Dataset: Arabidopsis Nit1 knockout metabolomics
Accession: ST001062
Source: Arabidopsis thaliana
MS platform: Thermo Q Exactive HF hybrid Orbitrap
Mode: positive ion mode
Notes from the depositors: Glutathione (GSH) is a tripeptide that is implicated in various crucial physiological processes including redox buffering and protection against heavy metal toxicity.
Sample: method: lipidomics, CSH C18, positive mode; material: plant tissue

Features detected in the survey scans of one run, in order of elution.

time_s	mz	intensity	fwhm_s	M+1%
183	780.526	4.3e6	2	52
183	583.437	4.1e6	2	40
183	745.489	1.4e6	2	54
183	827.493	1.3e6	4	56
183	968.596	8.0e5	3	60
183	748.476	7.6e5	2	48
183	822.536	4.5e5	4	65
183	586.375	5.8e5	2	-
183	1059.588	5.0e5	3	-
183	1059.844	4.9e5	5	-
184	796.551	7.3e5	2	47
184	467.280	9.9e5	3	30
184	918.661	4.4e5	2	108
185	1076.901	4.4e6	2	164
185	311.237	3.3e6	2	22
185	600.416	1.9e6	4	-
185	1084.229	6.2e5	2	149
185	1005.578	5.3e5	3	52
186	455.335	3.1e6	3	27
186	599.410	1.3e6	3	-
186	450.379	1.1e6	3	34
186	379.264	1.9e6	3	26
186	363.269	8.0e5	3	24
186	741.471	5.8e5	2	47
186	557.414	4.7e5	2	-
187	815.493	4.6e6	2	53
187	584.420	3.6e6	7	-
187	437.342	8.5e5	2	32
187	810.537	2.1e6	3	49
187	131.163	1.1e6	29	-
187	440.789	4.8e5	3	51
188	489.281	1.6e6	4	21
188	441.394	1.6e6	2	-
188	481.387	9.3e5	2	28
189	754.466	2.1e6	2	42
189	811.498	1.8e6	2	-
189	812.503	1.6e6	2	34
189	479.252	1.5e6	4	31
189	567.421	1.2e6	4	42
189	788.544	1.1e6	2	37
189	641.403	9.9e5	2	34
189	636.449	7.6e5	2	56
189	770.533	6.6e5	3	42
189	650.463	6.5e5	2	-
189	708.518	1.1e6	2	30
189	819.597	3.5e6	3	45
189	778.510	3.2e6	2	44
189	437.267	2.9e6	4	23
189	599.432	8.6e5	2	-
189	485.361	5.5e5	2	-
189	581.421	5.2e5	2	-
189	761.484	4.6e5	3	-
190	826.560	3.0e6	2	45
190	600.417	2.3e6	6	-
190	1148.673	1.0e6	1	220
190	444.369	3.8e6	4	31
191	567.442	5.4e5	1	-
191	852.576	2.7e6	2	56
191	826.521	1.8e6	2	-
191	822.566	9.8e5	4	55
191	782.537	4.5e5	4	51
192	787.496	3.8e6	3	48
192	803.494	7.6e5	3	-
192	359.316	6.8e5	2	-
192	426.791	4.9e5	2	63
192	150.354	5.2e5	3	-
192	407.368	5.0e5	6	-
193	828.494	1.5e6	2	-
193	894.575	5.5e5	3	56
193	784.512	4.7e5	2	-
193	666.472	3.2e6	2	38
193	310.311	2.3e6	2	21
193	324.217	2.2e6	5	21
193	301.141	2.1e6	5	19
193	413.267	1.4e6	5	31
193	781.530	1.1e6	2	-
193	688.454	9.9e5	2	-
193	457.287	8.0e5	2	44
193	722.477	7.8e5	1	-
194	796.550	4.7e6	5	45
194	830.555	2.1e6	2	45
194	436.342	1.4e6	5	26
194	813.549	1.0e6	6	-
194	973.550	9.8e5	3	65
194	818.530	6.2e5	3	53
194	565.405	5.4e5	2	44
194	425.378	4.7e5	4	26
194	441.797	1.1e6	4	52
194	975.564	9.0e5	2	61
194	820.550	8.4e5	9	52
194	433.799	8.0e5	4	52
194	410.778	7.3e5	4	57
194	922.579	5.1e5	3	54
194	181.122	1.9e6	2	11
194	806.457	1.4e6	3	48
194	214.102	1.1e6	55	-
194	190.620	7.5e5	2	-
194	441.374	6.7e5	2	33
194	190.625	5.0e5	2	-
194	800.445	4.8e5	2	51
195	778.510	2.1e6	3	49
195	527.337	1.8e6	5	30
195	786.529	8.5e5	3	39
195	827.493	6.7e5	3	-
195	599.434	5.1e5	2	-
195	812.545	3.7e6	4	-
195	848.581	2.3e6	6	48
195	814.485	1.9e6	2	60
195	810.529	1.7e6	3	41
195	1071.568	1.1e6	2	198
195	847.520	6.1e5	2	-
195	362.342	5.1e5	2	-
195	842.563	4.9e5	2	-
196	794.534	4.1e6	3	49
196	489.313	2.0e6	2	-
196	298.311	9.7e5	2	-
196	822.526	5.6e5	2	-
196	600.417	3.9e6	2	-
196	829.509	3.6e6	3	45
196	397.272	2.2e6	2	29
196	267.269	1.6e6	2	-
196	599.410	1.3e6	2	-
196	140.068	8.8e5	3	-
196	365.324	8.0e5	2	-
196	506.340	7.7e5	2	-
196	557.443	6.4e5	2	-
197	773.520	3.1e6	3	46
197	780.525	2.9e6	2	42
197	682.467	1.3e6	2	50
197	772.512	9.8e5	2	-
197	757.466	7.3e5	2	-
197	755.509	5.4e5	2	-
197	624.411	4.5e5	2	-
197	660.461	4.5e5	2	-
197	589.411	2.4e6	2	30
197	776.508	1.5e6	3	45
197	629.403	1.3e6	3	28
197	420.774	5.2e5	4	49
197	412.776	4.7e5	5	-
197	788.508	4.5e6	3	51
197	736.493	3.1e6	2	49
197	758.473	1.3e6	2	55
197	790.559	9.6e5	3	57
197	420.290	6.3e5	3	-
197	335.259	5.4e5	2	-
197	744.519	4.9e5	2	-
198	806.538	3.5e6	3	49
198	798.567	2.1e6	3	48
198	787.497	1.4e6	2	-
198	627.463	7.0e5	3	48
198	782.538	6.6e5	3	54
198	449.285	6.1e5	2	-
198	262.253	2.7e6	2	18
198	567.421	2.3e6	2	42
198	856.571	1.2e6	4	48
198	609.452	6.4e5	3	32
198	336.326	4.6e5	3	-
199	817.472	4.1e6	6	42
199	819.442	2.1e6	2	49
199	568.380	6.4e5	2	23
200	441.797	1.1e6	2	56
200	628.196	2.2e6	2	55
200	730.467	2.0e6	2	44
200	882.587	1.7e6	3	51
200	815.528	6.6e5	2	66
200	866.592	4.5e5	3	61
201	843.524	2.7e6	2	47
201	788.544	1.1e6	2	49
201	838.568	1.1e6	2	50
201	826.524	8.0e5	2	39
201	752.448	4.7e5	2	44
202	479.353	2.3e6	2	36
202	413.342	1.2e6	2	38
202	312.326	9.1e5	2	-
202	519.345	6.6e5	2	31
202	648.390	4.8e5	2	-
202	301.141	4.0e6	7	18
202	324.217	2.6e6	8	20
202	401.342	1.1e6	2	28
202	1007.556	1.0e6	2	60
202	1002.601	6.6e5	2	43
202	819.479	5.5e5	6	20
203	447.384	4.6e5	3	31
203	427.799	7.3e5	3	50
203	420.773	5.3e5	3	51
203	824.544	5.0e5	2	51
204	854.592	3.1e6	3	54
204	798.565	2.1e6	4	61
204	703.509	5.0e5	2	64
204	840.540	1.5e6	3	57
204	814.560	1.3e6	3	57
204	206.090	7.0e5	56	-
204	681.496	6.6e5	2	82
204	765.456	6.6e5	3	49
204	820.549	6.3e5	3	47
204	876.574	5.3e5	3	52
205	214.080	1.2e6	8	-
205	583.415	6.6e5	3	-
205	776.509	6.3e5	2	37
205	659.482	6.2e5	2	86
